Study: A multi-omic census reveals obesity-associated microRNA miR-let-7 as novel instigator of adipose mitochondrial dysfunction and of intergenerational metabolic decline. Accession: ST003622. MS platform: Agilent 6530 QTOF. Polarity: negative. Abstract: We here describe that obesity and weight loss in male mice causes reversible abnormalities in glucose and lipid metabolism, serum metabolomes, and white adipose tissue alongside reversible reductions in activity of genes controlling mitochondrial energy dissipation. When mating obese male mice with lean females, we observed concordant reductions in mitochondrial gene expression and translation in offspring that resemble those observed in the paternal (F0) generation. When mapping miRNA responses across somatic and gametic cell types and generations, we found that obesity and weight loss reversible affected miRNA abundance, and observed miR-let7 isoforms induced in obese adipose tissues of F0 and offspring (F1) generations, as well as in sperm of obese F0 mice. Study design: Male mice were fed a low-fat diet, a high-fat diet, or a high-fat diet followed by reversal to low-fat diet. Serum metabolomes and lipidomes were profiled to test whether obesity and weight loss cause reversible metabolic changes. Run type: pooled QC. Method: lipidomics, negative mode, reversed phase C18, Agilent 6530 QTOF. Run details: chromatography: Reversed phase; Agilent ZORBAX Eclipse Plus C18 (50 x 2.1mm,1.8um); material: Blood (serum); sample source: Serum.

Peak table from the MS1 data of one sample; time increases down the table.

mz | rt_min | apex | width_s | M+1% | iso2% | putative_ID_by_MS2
816.646 | 6.43 | 6.5e3 | 5 | - | - |
776.558 | 6.49 | 2.2e4 | 10 | 49 | - |
858.566 | 6.49 | 4.0e3 | 9 | 51 | - |
156.994 | 6.49 | 2.9e3 | 30 | - | - |
954.642 | 6.49 | 2.0e3 | 13 | 71 | - |
752.558 | 6.49 | 1.7e4 | 9 | 50 | - |
872.639 | 6.49 | 1.0e4 | 13 | 51 | 20 |
624.556 | 6.49 | 4.1e3 | 9 | 49 | - |
754.575 | 6.49 | 2.1e3 | 4 | - | - |
834.563 | 6.50 | 3.5e3 | 9 | 49 | - |
621.472 | 6.50 | 3.1e3 | 17 | 45 | 15 |
842.669 | 6.56 | 1.1e4 | 9 | 57 | 20 |
896.640 | 6.56 | 6.2e3 | 13 | 64 | - |
239.096 | 6.56 | 2.8e3 | 75 | - | - |
845.674 | 6.59 | 2.9e4 | 7 | 55 | 17 |
605.478 | 6.59 | 1.2e4 | 7 | 46 | 10 |
927.677 | 6.59 | 5.2e3 | 10 | 58 | 23 |
920.641 | 6.59 | 3.0e3 | 17 | 61 | - |
806.650 | 6.59 | 6.9e3 | 9 | 56 | 17 |
866.671 | 6.59 | 5.6e3 | 9 | 50 | - | C48H89NO8 [M+CH3COO]-
778.571 | 6.59 | 4.9e3 | 19 | 50 | - |
1009.679 | 6.59 | 2.4e3 | 7 | 57 | 30 |
871.690 | 6.67 | 3.3e4 | 11 | 58 | 15 |
800.661 | 6.67 | 1.2e4 | 11 | - | - |
768.636 | 6.67 | 6.8e3 | 11 | 48 | 16 | C45H86NO8-
953.693 | 6.67 | 6.4e3 | 11 | 61 | 16 |
848.646 | 6.67 | 2.9e3 | 8 | 44 | 28 |
882.635 | 6.67 | 2.3e3 | 11 | 49 | - |
1035.696 | 6.72 | 2.5e3 | 11 | 66 | - |
826.676 | 6.78 | 7.3e3 | 9 | 49 | - |
794.649 | 6.78 | 3.7e3 | 10 | 49 | - |
854.671 | 6.78 | 2.6e3 | 10 | 49 | - |
670.598 | 6.78 | 2.3e3 | 7 | 55 | 17 |
831.673 | 6.78 | 2.5e3 | 4 | - | - |
830.669 | 6.80 | 4.1e3 | 11 | - | - |
824.660 | 6.81 | 2.2e3 | 5 | 55 | - |
730.574 | 6.82 | 4.3e3 | 7 | - | - |
874.659 | 6.86 | 3.1e3 | 9 | - | - |
395.389 | 6.86 | 3.9e3 | 12 | - | - |
859.688 | 6.95 | 5.2e3 | 9 | 57 | 19 | C48H96N2O8P-
579.393 | 6.95 | 2.8e3 | 18 | - | - |
782.651 | 6.98 | 6.2e4 | 7 | 48 | 14 |
842.672 | 6.98 | 5.1e4 | 7 | 52 | - |
896.644 | 6.98 | 2.1e4 | 7 | 51 | - |
818.627 | 6.98 | 1.8e4 | 7 | 55 | 45 |
924.674 | 6.98 | 1.4e4 | 8 | 60 | 22 |
873.687 | 6.98 | 4.3e3 | 9 | 53 | - |
828.655 | 6.98 | 3.1e3 | 8 | 55 | - |
942.644 | 7.00 | 4.0e3 | 7 | 61 | 30 |
902.692 | 7.00 | 3.2e3 | 7 | 66 | 40 |
864.653 | 7.00 | 2.9e3 | 7 | 60 | 23 |
845.651 | 7.02 | 1.0e4 | 10 | 81 | - |
814.675 | 7.02 | 2.7e3 | 8 | 61 | 21 |
898.691 | 7.04 | 4.7e3 | 6 | 61 | - |
802.575 | 7.04 | 4.3e3 | 8 | 51 | - |
808.666 | 7.05 | 3.6e4 | 7 | 51 | 16 |
868.686 | 7.05 | 2.8e4 | 7 | 55 | 19 |
922.659 | 7.05 | 1.1e4 | 8 | 53 | - |
950.690 | 7.05 | 7.6e3 | 7 | 64 | 21 |
923.660 | 7.05 | 6.8e3 | 10 | - | - |
871.670 | 7.05 | 6.3e3 | 8 | - | - |
968.648 | 7.05 | 2.6e3 | 7 | 80 | 35 |
844.653 | 7.05 | 1.3e4 | 5 | - | - |
854.670 | 7.05 | 2.4e3 | 7 | 51 | - |
778.575 | 7.10 | 5.4e3 | 7 | 41 | - | C45H82NO7P [M-H]-
756.589 | 7.10 | 2.7e3 | 8 | 46 | - |
804.589 | 7.14 | 5.5e3 | 8 | 60 | - |
652.588 | 7.17 | 1.1e4 | 8 | 43 | 19 |
780.590 | 7.17 | 7.7e3 | 8 | 59 | - |
628.541 | 7.17 | 3.3e3 | 7 | 49 | 39 |
862.592 | 7.17 | 2.0e3 | 10 | 45 | - |
1175.776 | 7.19 | 5.6e3 | 8 | 79 | 36 |
655.567 | 7.24 | 2.3e3 | 9 | - | - |
844.662 | 7.25 | 2.2e3 | 4 | - | - |
732.576 | 7.27 | 2.7e3 | 7 | 49 | - |
654.566 | 7.28 | 4.1e3 | 7 | - | - |
678.603 | 7.28 | 1.3e4 | 7 | 49 | 20 |
873.705 | 7.30 | 9.7e3 | 8 | 58 | 20 |
938.690 | 7.30 | 2.6e3 | 8 | 65 | - |
796.666 | 7.33 | 1.1e4 | 7 | 51 | 15 |
856.687 | 7.33 | 7.8e3 | 7 | 67 | 19 | C49H94NO10-
832.642 | 7.33 | 3.5e3 | 7 | 53 | 49 |
955.707 | 7.33 | 2.5e3 | 8 | 67 | - |
828.692 | 7.33 | 4.5e3 | 7 | - | - |
910.661 | 7.33 | 3.2e3 | 8 | 63 | 27 |
829.694 | 7.34 | 2.6e3 | 7 | 38 | - |
654.573 | 7.43 | 3.5e3 | 7 | 53 | - |
681.583 | 7.44 | 2.2e3 | 11 | - | - |
698.629 | 7.46 | 1.0e4 | 7 | 48 | - |
638.608 | 7.46 | 6.2e3 | 7 | 48 | 12 | C40H80NO4-
752.601 | 7.46 | 5.0e3 | 6 | 46 | - |
674.585 | 7.46 | 4.1e3 | 7 | 41 | 50 |
680.591 | 7.48 | 2.5e3 | 7 | - | - |
704.618 | 7.52 | 7.8e3 | 7 | 48 | 15 |
758.607 | 7.53 | 2.8e3 | 8 | 53 | - |
668.615 | 7.53 | 2.2e3 | 10 | - | - |
666.606 | 7.55 | 6.9e3 | 7 | 49 | - |
642.560 | 7.55 | 2.5e3 | 7 | 48 | - |
664.624 | 7.56 | 5.9e3 | 6 | 52 | - |
700.603 | 7.56 | 4.7e3 | 5 | 55 | 46 |
